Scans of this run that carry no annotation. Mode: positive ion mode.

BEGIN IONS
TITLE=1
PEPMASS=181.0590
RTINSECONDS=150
97.969 100
141.959 38
98.964 22
165.020 14
100.933 10
113.966 9
163.040 7
56.943 6
100.958 6
95.973 5
135.043 4
139.000 4
139.040 3
142.962 3
139.987 2
141.999 2
140.997 2
111.045 2
END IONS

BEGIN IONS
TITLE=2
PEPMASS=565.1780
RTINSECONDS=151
427.103 100
511.124 81
409.092 71
529.135 68
547.146 56
499.124 44
481.114 44
379.082 32
457.111 31
445.111 29
469.113 27
512.127 26
428.106 25
493.114 25
397.092 24
530.138 21
391.081 18
410.095 18
END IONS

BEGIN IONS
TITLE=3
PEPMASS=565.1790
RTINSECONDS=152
427.103 100
511.124 72
409.092 68
529.135 52
481.113 35
547.145 35
499.125 33
428.107 25
379.082 25
512.127 22
391.082 18
410.095 17
530.137 16
493.113 15
475.117 14
457.111 14
445.108 14
548.147 11
END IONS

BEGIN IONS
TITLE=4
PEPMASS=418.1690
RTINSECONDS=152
250.108 100
205.049 18
400.138 18
251.111 14
262.109 12
355.081 7
327.086 6
139.039 4
177.056 4
401.143 4
274.107 4
217.053 2
112.076 2
END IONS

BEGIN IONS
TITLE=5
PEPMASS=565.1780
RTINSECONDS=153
427.102 100
511.124 82
409.092 76
529.134 61
547.143 43
499.125 41
481.113 37
379.081 35
428.105 27
512.128 24
493.112 23
457.111 23
445.111 22
391.081 21
530.137 20
410.096 19
469.112 17
397.093 17
END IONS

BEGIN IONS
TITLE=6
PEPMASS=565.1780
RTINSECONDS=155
529.134 100
511.123 94
547.144 90
469.113 77
409.093 76
427.102 74
445.112 65
397.093 62
499.123 61
481.113 58
379.082 53
457.111 53
451.103 44
493.112 43
415.103 31
548.149 29
530.137 27
512.126 26
END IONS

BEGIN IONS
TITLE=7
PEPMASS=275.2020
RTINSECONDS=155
202.123 100
201.139 56
219.151 56
131.050 53
128.119 52
258.160 49
244.143 37
193.931 22
114.103 20
129.102 18
120.080 15
245.147 9
220.146 8
203.116 8
192.958 8
89.109 8
259.162 7
165.938 7
END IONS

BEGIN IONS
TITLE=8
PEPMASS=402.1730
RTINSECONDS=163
250.108 100
384.144 19
205.050 18
262.109 16
251.111 15
311.092 6
274.109 6
385.147 5
177.055 4
339.088 4
123.045 4
217.050 3
229.050 2
263.113 2
206.050 2
END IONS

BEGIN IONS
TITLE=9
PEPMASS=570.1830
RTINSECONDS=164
250.108 100
262.107 45
400.140 17
251.111 15
205.049 11
263.110 6
401.142 5
238.109 3
217.049 3
409.148 3
355.081 3
139.040 2
177.055 2
END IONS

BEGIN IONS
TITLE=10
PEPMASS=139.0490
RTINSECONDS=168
102.013 100
98.962 63
100.958 36
98.984 36
111.045 28
121.029 28
98.992 13
65.039 10
93.034 9
96.959 9
110.069 8
120.025 8
60.986 6
78.996 5
69.035 5
80.973 5
115.058 5
77.000 5
END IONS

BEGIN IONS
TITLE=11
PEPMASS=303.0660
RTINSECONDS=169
179.034 100
153.019 39
287.055 20
139.039 11
203.034 10
180.037 9
111.008 5
153.056 5
154.023 4
151.041 4
161.022 4
229.051 4
288.061 4
133.031 4
257.045 3
127.039 3
165.054 3
165.019 3
END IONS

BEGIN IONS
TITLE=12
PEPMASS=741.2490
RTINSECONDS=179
287.056 100
288.058 15
441.079 14
425.088 14
575.122 12
163.060 8
129.056 6
303.054 6
453.081 6
85.030 6
449.109 6
289.065 6
139.039 5
299.054 4
147.066 3
303.037 3
75.044 2
423.069 2
END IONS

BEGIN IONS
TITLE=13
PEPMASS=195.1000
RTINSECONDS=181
138.067 100
113.964 51
72.937 15
179.108 14
139.069 11
135.117 10
135.044 8
161.097 5
177.054 5
145.029 5
110.072 5
133.102 5
114.954 4
177.168 3
71.952 3
155.977 3
107.086 3
111.970 2
END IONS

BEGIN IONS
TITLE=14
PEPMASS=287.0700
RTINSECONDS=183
139.040 100
205.052 22
255.100 17
231.064 17
163.042 14
227.107 13
123.045 12
206.939 10
151.042 9
247.063 8
195.081 8
241.049 7
204.958 7
151.075 7
229.053 6
163.075 6
165.054 6
206.049 6
END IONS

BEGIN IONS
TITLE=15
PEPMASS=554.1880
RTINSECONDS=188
250.107 100
262.108 17
251.110 16
205.050 12
384.145 12
273.076 7
139.040 6
282.096 5
397.184 4
264.089 3
385.151 3
339.082 3
123.045 2
263.107 2
252.111 2
153.019 2
402.157 2
END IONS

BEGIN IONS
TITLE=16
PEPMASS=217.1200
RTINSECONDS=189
155.071 100
173.082 69
111.045 51
101.060 10
83.050 9
156.074 9
199.097 7
174.085 7
127.076 5
89.061 5
129.055 4
112.048 4
85.065 3
89.024 3
END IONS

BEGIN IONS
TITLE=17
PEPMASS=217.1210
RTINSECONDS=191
155.071 100
177.092 85
173.082 71
111.045 53
156.074 10
83.050 9
199.096 9
101.060 9
136.932 8
189.092 8
174.084 8
127.077 5
89.061 5
129.055 4
112.047 3
113.062 3
134.956 3
85.066 2
END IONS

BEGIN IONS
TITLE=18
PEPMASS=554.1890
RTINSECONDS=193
262.108 100
384.145 25
263.111 16
250.108 15
339.086 9
385.147 6
123.045 5
217.049 4
251.109 4
311.092 4
205.050 3
153.019 3
340.092 2
264.113 2
END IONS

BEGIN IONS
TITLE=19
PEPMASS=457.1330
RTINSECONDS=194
123.045 100
139.040 76
167.035 50
273.076 16
151.040 15
124.049 8
140.043 6
168.038 6
291.086 4
274.081 2
END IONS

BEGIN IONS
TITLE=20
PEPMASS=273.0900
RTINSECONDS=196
153.019 100
123.045 87
147.046 69
139.040 58
193.933 55
107.050 25
149.062 23
195.934 22
152.905 19
151.041 19
121.066 19
175.112 17
175.920 17
192.959 16
135.044 14
191.071 14
191.935 13
123.055 12
END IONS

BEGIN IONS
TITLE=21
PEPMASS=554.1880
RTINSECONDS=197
250.108 100
262.108 28
251.112 15
384.143 13
205.048 13
263.111 4
385.147 3
139.040 3
252.111 3
153.019 3
402.147 3
491.111 2
END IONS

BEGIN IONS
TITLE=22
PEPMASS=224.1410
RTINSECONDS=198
165.055 100
121.066 27
93.071 22
97.969 16
166.057 10
101.952 9
79.055 8
141.961 8
58.064 5
163.071 5
209.153 4
158.997 4
109.100 4
133.100 3
138.975 3
94.074 3
91.055 2
98.976 2
END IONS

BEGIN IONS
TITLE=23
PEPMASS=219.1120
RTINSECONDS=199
136.932 100
178.122 83
119.052 53
163.042 48
134.957 26
178.947 26
177.091 22
118.921 21
189.095 17
161.131 17
133.102 16
174.066 16
135.046 14
145.100 11
201.090 11
58.066 10
179.111 10
105.072 9
END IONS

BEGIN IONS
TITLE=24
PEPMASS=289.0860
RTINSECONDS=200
139.040 100
163.040 35
205.052 14
153.019 14
140.043 13
151.040 13
123.045 8
111.008 6
271.064 5
165.056 5
249.046 4
232.095 4
147.046 3
179.065 3
179.076 3
252.049 2
256.114 2
179.038 2
END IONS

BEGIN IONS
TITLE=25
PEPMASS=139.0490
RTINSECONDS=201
102.013 100
98.961 74
98.984 55
100.958 28
111.044 12
80.974 10
121.029 8
60.986 7
65.038 6
123.041 6
80.945 6
110.070 5
97.969 4
94.043 4
93.033 4
83.050 4
121.060 4
122.035 4
END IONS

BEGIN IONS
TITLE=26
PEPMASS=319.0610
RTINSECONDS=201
217.052 100
151.039 67
162.992 61
137.055 58
158.996 38
221.027 38
191.020 37
153.019 34
246.107 31
218.054 30
293.087 29
273.039 28
139.035 26
274.075 25
123.045 24
279.055 24
186.005 23
215.088 22
END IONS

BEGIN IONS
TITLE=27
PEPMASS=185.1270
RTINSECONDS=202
161.059 100
88.022 69
123.053 64
84.960 46
145.026 40
163.029 38
159.040 37
157.049 34
141.055 34
101.966 30
101.953 29
83.087 29
91.053 29
141.957 29
97.968 27
102.955 27
123.047 27
98.966 27
END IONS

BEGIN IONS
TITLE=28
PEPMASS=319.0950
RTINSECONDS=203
167.034 100
147.043 18
165.054 16
123.044 13
168.037 12
197.046 7
179.035 6
148.048 3
166.058 2
209.047 2
END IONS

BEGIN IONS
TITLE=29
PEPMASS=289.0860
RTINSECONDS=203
139.039 100
205.050 30
163.040 21
140.043 10
151.039 9
179.071 8
229.048 6
247.057 6
271.059 5
206.055 5
123.044 4
164.042 4
111.008 3
147.044 3
END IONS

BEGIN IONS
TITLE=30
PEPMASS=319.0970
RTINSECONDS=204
167.035 100
165.055 21
123.046 17
147.043 14
168.038 10
197.045 9
153.018 7
179.035 6
279.059 4
169.040 3
139.038 3
165.021 3
166.056 3
END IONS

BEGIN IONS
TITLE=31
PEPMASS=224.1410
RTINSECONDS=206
165.055 100
93.070 38
121.065 28
97.968 19
141.959 12
101.950 12
166.057 10
79.055 8
167.069 5
137.963 3
119.050 3
94.075 3
98.974 3
58.064 3
182.958 3
99.970 3
122.070 3
182.968 3
END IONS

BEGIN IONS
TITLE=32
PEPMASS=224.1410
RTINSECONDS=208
165.056 100
121.066 37
93.070 37
97.969 19
101.951 16
141.959 11
166.059 10
79.056 9
163.073 5
60.081 5
119.049 4
91.054 4
137.965 4
138.975 4
182.961 4
58.065 3
141.935 3
122.069 3
END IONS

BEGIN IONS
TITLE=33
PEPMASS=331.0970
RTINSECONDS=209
257.046 100
250.879 57
258.049 33
147.045 33
208.978 29
153.020 25
313.044 25
285.118 20
163.072 19
139.038 19
315.052 18
316.061 17
178.058 16
221.986 13
324.972 12
316.040 12
119.050 12
311.126 11
END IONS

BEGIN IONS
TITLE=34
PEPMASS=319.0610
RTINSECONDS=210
177.055 100
147.042 69
165.052 58
64.083 47
167.035 44
273.073 41
163.043 40
163.075 38
245.050 33
189.027 33
166.072 32
206.988 31
177.038 28
126.880 27
145.029 27
121.096 25
289.058 24
207.090 24
END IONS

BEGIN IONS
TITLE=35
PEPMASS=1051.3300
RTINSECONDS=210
309.098 100
303.050 46
147.046 39
441.140 17
310.101 16
279.086 9
145.050 9
291.088 8
304.054 8
455.155 6
163.061 5
85.029 4
442.143 4
148.048 4
129.055 4
279.109 3
165.055 3
311.104 3
END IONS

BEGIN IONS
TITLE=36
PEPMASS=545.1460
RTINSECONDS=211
147.044 100
491.106 37
347.064 29
319.076 25
394.100 17
329.056 10
492.109 10
148.049 8
464.016 6
73.029 6
365.074 5
325.982 5
493.115 5
303.051 4
328.078 4
367.013 4
465.028 4
473.101 4
END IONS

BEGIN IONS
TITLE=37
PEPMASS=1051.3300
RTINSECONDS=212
309.096 100
303.050 43
147.044 37
441.140 17
310.101 17
279.088 10
291.085 9
145.050 7
304.052 6
85.028 5
455.153 4
129.055 4
163.061 4
279.109 3
243.085 3
311.105 3
165.055 3
148.047 3
END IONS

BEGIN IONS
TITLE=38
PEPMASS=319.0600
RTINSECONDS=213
163.075 100
153.018 80
273.038 77
165.020 77
139.040 75
163.040 74
193.109 70
222.102 69
137.054 64
291.063 63
99.083 61
137.097 61
281.044 61
235.875 60
239.064 59
267.037 58
273.075 56
283.133 55
END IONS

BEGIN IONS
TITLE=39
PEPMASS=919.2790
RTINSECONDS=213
309.097 100
303.050 47
147.045 44
145.051 20
291.087 19
310.101 18
85.029 10
455.154 8
163.061 8
129.055 7
304.055 6
148.048 6
127.039 5
292.089 4
273.095 4
179.056 4
293.099 4
311.101 4
END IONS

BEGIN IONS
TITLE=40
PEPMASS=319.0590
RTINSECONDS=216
167.034 100
165.054 26
147.044 19
123.044 14
168.038 13
151.038 6
197.043 5
209.046 5
163.075 5
250.077 5
285.111 5
166.058 5
301.073 4
259.080 4
231.066 4
189.035 3
237.049 3
137.062 3
END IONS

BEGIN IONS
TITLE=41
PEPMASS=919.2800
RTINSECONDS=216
309.098 100
147.045 52
303.049 48
145.052 24
291.083 16
310.103 12
304.055 10
163.059 10
129.054 8
293.100 8
455.157 8
85.030 4
127.040 4
617.209 4
311.115 4
291.112 4
273.094 4
465.101 3
END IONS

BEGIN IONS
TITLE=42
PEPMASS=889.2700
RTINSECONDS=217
309.098 100
147.045 68
303.050 58
310.101 18
291.086 12
441.140 12
279.086 9
304.053 9
148.048 8
129.056 8
85.028 6
293.102 5
455.158 4
165.054 4
147.069 4
261.077 3
311.103 3
442.145 3
END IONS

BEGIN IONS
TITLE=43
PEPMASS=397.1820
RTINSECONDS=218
273.110 100
137.060 59
351.124 34
379.154 27
354.143 23
274.113 21
213.089 19
333.109 18
383.147 15
199.074 14
191.072 14
243.100 13
349.139 12
354.160 12
319.103 12
337.120 12
352.126 11
225.097 11
END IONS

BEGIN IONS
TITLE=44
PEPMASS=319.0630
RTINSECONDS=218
167.034 100
181.084 91
259.083 80
250.076 65
259.055 54
217.991 48
291.097 47
107.089 46
167.070 42
147.045 38
207.099 37
209.031 37
236.059 37
282.095 37
199.149 36
235.049 30
279.091 30
310.048 30
END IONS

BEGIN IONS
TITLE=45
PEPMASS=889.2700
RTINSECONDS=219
309.098 100
303.049 64
147.044 63
310.100 19
291.087 15
279.088 10
304.051 8
129.057 7
165.054 7
442.149 7
441.138 6
85.030 6
148.040 5
783.195 5
659.498 4
225.077 4
153.018 4
455.151 4
END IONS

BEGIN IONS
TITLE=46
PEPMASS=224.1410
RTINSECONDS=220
165.055 100
93.070 31
121.065 31
101.950 16
166.060 14
97.969 9
141.957 9
79.055 8
137.963 3
119.048 3
58.065 3
182.960 3
159.000 3
94.072 2
167.073 2
138.972 2
60.081 2
END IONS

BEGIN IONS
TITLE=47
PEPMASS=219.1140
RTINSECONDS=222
189.092 100
201.092 47
174.069 40
159.081 29
136.932 22
131.087 17
157.065 16
175.073 16
169.066 15
190.095 12
191.108 12
141.069 12
186.066 11
178.123 10
202.095 9
129.070 9
119.049 8
158.075 8
END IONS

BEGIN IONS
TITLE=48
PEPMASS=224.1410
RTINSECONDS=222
165.055 100
93.071 29
121.065 28
166.061 9
79.055 9
97.970 9
101.950 8
119.050 7
141.961 7
60.081 4
138.974 3
58.063 3
182.960 3
91.056 3
165.084 2
167.073 2
END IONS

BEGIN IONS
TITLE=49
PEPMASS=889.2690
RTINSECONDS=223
147.045 100
303.051 86
309.097 78
304.054 17
310.100 13
291.088 11
279.086 11
148.048 10
129.055 7
165.055 6
261.078 6
85.028 6
455.160 4
147.070 4
441.140 4
611.133 4
293.101 4
225.076 3
END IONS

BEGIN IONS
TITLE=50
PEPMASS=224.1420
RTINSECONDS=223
165.056 100
121.066 34
93.070 29
79.054 13
101.949 10
97.970 9
166.059 7
141.958 4
119.051 4
137.965 3
58.064 3
94.074 3
138.976 3
141.940 3
91.055 2
122.070 2
60.081 2
END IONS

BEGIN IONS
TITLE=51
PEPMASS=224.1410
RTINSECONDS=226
165.055 100
93.071 38
121.065 26
97.970 17
101.950 15
141.959 8
166.058 7
79.053 5
94.072 4
167.065 4
58.067 3
91.057 3
60.080 3
141.935 3
137.965 3
113.963 3
182.962 3
77.037 2
END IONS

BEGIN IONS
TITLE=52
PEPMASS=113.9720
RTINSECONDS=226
90.051 100
59.072 88
91.056 56
77.042 52
58.065 39
98.116 37
105.082 34
72.936 33
81.995 32
82.015 27
98.988 25
74.059 18
72.045 17
89.040 16
99.039 15
END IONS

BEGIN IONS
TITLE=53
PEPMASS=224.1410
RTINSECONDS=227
165.056 100
121.065 31
93.070 28
97.969 17
101.950 11
166.059 8
119.051 7
141.958 6
79.055 6
122.068 4
58.065 4
60.080 3
182.962 3
91.056 3
137.971 3
141.936 2
END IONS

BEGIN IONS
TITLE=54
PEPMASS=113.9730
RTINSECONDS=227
72.935 100
58.062 62
77.040 50
97.069 43
74.095 24
91.061 22
79.055 20
72.989 19
59.072 17
75.933 17
89.038 16
73.001 15
END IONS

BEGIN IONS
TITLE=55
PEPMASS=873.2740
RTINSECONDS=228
309.097 100
147.045 84
287.055 63
310.101 22
279.086 13
291.086 12
441.139 10
288.057 10
148.049 8
129.054 8
85.029 7
165.053 7
293.102 7
147.065 5
455.156 5
311.105 4
261.076 3
595.151 3
END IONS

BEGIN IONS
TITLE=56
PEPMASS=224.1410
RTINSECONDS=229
165.056 100
93.070 34
121.066 30
97.969 19
101.952 16
166.060 14
79.054 10
141.959 8
137.964 5
138.972 5
182.962 4
119.051 4
58.065 4
99.969 3
141.936 3
94.072 2
91.057 2
167.066 2
END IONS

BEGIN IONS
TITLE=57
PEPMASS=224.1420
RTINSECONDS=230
165.055 100
121.065 27
93.071 22
101.950 14
97.969 13
166.058 12
141.959 7
79.056 6
58.066 3
119.049 3
138.971 3
60.080 3
94.077 3
142.977 2
137.962 2
END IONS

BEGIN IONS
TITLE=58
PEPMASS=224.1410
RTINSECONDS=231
165.055 100
93.070 31
121.066 27
101.950 13
97.969 13
166.059 12
141.960 12
163.072 5
79.055 5
91.055 5
138.972 5
119.047 4
60.081 3
137.963 3
58.065 3
94.073 3
182.963 2
142.978 2
END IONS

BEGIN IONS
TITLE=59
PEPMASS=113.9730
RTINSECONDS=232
77.040 100
59.073 85
77.058 54
73.988 41
75.014 32
58.070 28
89.041 20
END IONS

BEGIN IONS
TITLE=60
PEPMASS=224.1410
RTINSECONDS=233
165.055 100
121.066 35
163.073 31
93.070 27
97.970 16
101.951 10
166.060 8
79.054 8
141.960 8
91.055 5
119.050 5
58.064 3
137.965 3
182.965 3
94.074 3
138.971 3
122.068 2
142.975 2
END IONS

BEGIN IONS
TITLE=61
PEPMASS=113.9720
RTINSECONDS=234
59.070 100
58.067 90
72.939 79
77.040 71
93.002 38
74.938 32
79.022 30
92.001 27
75.029 25
97.041 23
70.065 19
90.040 17
END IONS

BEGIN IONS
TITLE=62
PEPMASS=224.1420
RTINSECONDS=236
165.055 100
93.070 32
121.066 24
101.951 11
166.061 10
79.054 5
97.969 5
94.073 5
91.055 4
119.051 3
58.067 3
141.957 3
60.081 2
103.054 2
163.071 2
END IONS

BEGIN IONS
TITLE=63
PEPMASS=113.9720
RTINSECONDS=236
113.968 100
77.038 99
58.066 60
91.052 60
89.039 59
59.069 55
90.047 45
72.939 43
103.042 21
89.998 16
92.003 14
83.996 13
END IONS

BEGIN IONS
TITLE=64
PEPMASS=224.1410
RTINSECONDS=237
165.055 100
93.070 38
121.065 30
101.951 20
166.059 14
79.055 8
97.969 7
141.959 6
122.070 5
141.935 5
182.961 4
119.048 3
91.056 3
167.069 3
179.140 2
94.075 2
60.080 2
186.968 2
END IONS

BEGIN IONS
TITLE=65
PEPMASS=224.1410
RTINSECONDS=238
165.056 100
93.071 31
121.066 31
101.951 15
166.058 10
97.970 8
79.054 8
122.068 4
119.049 4
58.064 3
182.961 2
91.056 2
142.938 2
142.980 2
141.958 2
60.081 2
END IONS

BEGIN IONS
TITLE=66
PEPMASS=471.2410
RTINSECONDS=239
333.082 100
335.095 49
334.084 12
319.077 7
153.022 4
301.066 4
357.043 4
139.040 3
454.336 3
336.106 3
167.036 3
388.134 3
457.205 3
262.092 3
139.031 3
345.112 3
301.048 2
274.104 2
END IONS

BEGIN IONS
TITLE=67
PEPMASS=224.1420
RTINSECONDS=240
165.056 100
93.070 37
121.066 29
101.950 14
166.057 11
79.054 9
97.969 7
141.960 4
182.960 4
60.082 4
122.068 3
119.050 3
94.075 2
137.966 2
138.973 2
58.067 2
END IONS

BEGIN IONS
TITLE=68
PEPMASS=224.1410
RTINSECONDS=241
165.055 100
93.071 32
121.065 31
166.059 12
101.950 9
97.968 9
119.050 8
141.958 7
79.056 6
58.066 5
91.054 4
60.081 4
137.964 3
94.074 3
182.960 3
122.068 2
END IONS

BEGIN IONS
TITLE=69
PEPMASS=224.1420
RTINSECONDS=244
165.055 100
93.069 28
121.066 25
101.950 12
97.969 8
79.054 8
166.058 7
119.051 4
141.959 4
182.960 3
137.966 3
60.081 3
94.074 2
141.937 2
58.065 2
91.057 2
END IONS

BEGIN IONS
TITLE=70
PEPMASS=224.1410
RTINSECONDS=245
165.055 100
93.070 32
121.066 28
166.060 18
101.951 11
97.969 8
79.056 7
119.050 5
122.070 5
58.065 4
141.959 3
60.081 3
91.055 3
94.072 3
141.943 3
182.960 3
138.971 2
167.074 2
END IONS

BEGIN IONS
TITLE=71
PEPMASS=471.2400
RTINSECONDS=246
139.038 100
273.070 65
147.045 57
151.073 50
167.031 49
375.115 49
335.092 46
153.010 45
417.251 37
273.083 37
151.042 35
301.144 35
123.041 34
336.120 33
376.024 32
203.102 30
363.118 30
232.992 29
END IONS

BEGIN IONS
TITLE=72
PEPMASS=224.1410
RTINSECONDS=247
165.055 100
93.071 35
121.066 28
101.950 12
166.060 8
97.968 7
79.055 6
60.081 4
94.074 4
141.959 4
137.967 4
122.069 3
142.978 3
91.054 3
119.050 3
58.065 3
END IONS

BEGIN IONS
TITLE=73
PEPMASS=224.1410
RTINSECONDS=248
165.056 100
93.070 37
121.066 32
101.952 13
97.971 9
166.058 8
119.050 7
79.056 5
182.962 5
138.972 4
141.957 4
77.036 3
141.935 3
60.081 2
122.070 2
94.077 2
END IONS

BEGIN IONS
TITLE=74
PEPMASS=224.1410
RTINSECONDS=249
165.055 100
93.071 31
121.065 26
97.969 10
166.059 9
101.951 8
79.055 7
182.963 6
137.965 3
119.049 3
60.082 3
163.071 3
94.073 2
141.952 2
91.052 2
END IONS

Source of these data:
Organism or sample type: Camellia sinensis
This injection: material: green tea
Study: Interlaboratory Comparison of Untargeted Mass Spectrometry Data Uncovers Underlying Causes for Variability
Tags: natural products, green tea, comparison
